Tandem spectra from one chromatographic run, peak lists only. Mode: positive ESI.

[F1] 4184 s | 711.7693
- >40%: 580.6381
- 10-40%: 581.6412 132.1381
- <10%: 562.6282 133.1414

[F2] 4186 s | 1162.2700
- >40%: 581.6402 580.6372 582.6433
- <10%: 563.6313 296.3300 324.3611 325.3641 297.3329 562.6244

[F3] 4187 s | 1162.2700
- >40%: 581.7750 580.8755 582.6934
- <10%: 583.5280 563.8812

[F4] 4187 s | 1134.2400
- >40%: 581.6404 553.6096 582.6437 552.6064 580.6373 554.6129
- <10%: 296.3303 297.3337 563.6304 352.3945

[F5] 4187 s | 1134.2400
- >40%: 581.7679 553.7382 582.7393 552.7812 580.7981 554.6975
- <10%: 1134.2438 555.3016

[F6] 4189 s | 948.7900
- >40%: 931.9568
- 10-40%: 601.6718 649.6602 651.6858
- <10%: 625.6883 931.2251 603.6606 602.6547 913.9437 627.6548 575.6591 677.6908 675.6740 599.6302

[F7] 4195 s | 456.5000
- >40%: 301.3288 302.3320
- 10-40%: 340.3837 300.3246 339.3815 312.3540
- <10%: 410.4586 311.3503 368.4191 400.4443 106.8924 449.2305 298.9468 365.6991

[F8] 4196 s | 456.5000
- >40%: 301.3740
- 10-40%: 300.3690
- <10%: 438.4537 339.4029 409.6523

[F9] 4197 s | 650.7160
- >40%: 633.7612
- 10-40%: 632.7111 323.3797 295.3336
- <10%: 356.4362 328.4002 300.3762 398.4065 370.4178 153.0956 326.3385 324.2901 139.0833 368.4223

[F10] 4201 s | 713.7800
- >40%: 582.6439
- 10-40%: 581.6406 132.1380
- <10%: 580.6386 133.1414 109.1011 123.1165 695.7288 95.0856 564.6318 97.1010 111.1168 121.1009 694.7242

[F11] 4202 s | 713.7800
- >40%: 582.7501 581.8042
- 10-40%: 580.8285
- <10%: 695.8923 583.3788 694.8342

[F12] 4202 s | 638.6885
- >40%: 620.7808 619.8370
- 10-40%: 582.4528 621.7541 578.7317 356.4317 328.3808
- <10%: 592.7636 382.4510 550.5164 577.5423 579.7400 606.7545 484.7077

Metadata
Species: Homo sapiens
Mass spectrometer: LTQ Orbitrap Velos
Preparation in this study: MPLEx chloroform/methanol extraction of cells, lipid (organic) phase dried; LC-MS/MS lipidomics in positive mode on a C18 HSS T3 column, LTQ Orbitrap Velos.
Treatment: icMERS-CoV infection
Time: 24 h
Method: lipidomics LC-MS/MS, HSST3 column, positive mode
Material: primary lung fibroblasts
Title: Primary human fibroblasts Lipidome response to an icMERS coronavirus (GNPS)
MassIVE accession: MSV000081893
